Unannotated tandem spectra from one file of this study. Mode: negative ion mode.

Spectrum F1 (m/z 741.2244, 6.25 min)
over 15%: [215.952, 149.184, 231.743]
up to 15%: [197.968, 90.942]

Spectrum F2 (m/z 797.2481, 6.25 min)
over 15%: [216.040, 216.014, 341.702, 81.063, 401.146]

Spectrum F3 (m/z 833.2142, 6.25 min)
over 15%: [830.422, 314.764, 276.109, 94.028]

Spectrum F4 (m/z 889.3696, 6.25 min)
over 15%: [84.235, 70.587, 286.714, 63.263, 206.387, 66.568]

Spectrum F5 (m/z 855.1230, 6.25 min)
over 15%: [216.134, 166.045, 243.219, 270.915, 85.112, 97.938]

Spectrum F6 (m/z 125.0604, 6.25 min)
over 15%: [90.953, 97.898, 75.088, 74.091]

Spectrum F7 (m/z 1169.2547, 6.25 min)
over 15%: [216.101, 216.076, 560.615, 587.756, 581.953, 98.021]

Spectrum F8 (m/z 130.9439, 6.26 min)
over 15%: [71.014, 59.014, 115.921, 73.029, 54.034, 77.892]

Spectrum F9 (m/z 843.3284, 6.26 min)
over 15%: [216.185, 108.021, 248.300, 108.006]

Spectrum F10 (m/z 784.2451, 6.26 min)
over 15%: [161.024, 133.029, 206.956, 295.753, 303.842, 193.827, 325.247, 613.544, 111.886]

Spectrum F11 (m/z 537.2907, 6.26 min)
over 15%: [287.222, 537.287, 59.014, 71.014, 85.029, 113.024, 249.061, 99.009, 75.009]
up to 15%: [69.034]

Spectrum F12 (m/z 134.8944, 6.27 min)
over 15%: [134.894, 72.569, 77.114, 109.274, 97.170, 73.965, 115.889, 113.543, 65.146, 61.785]
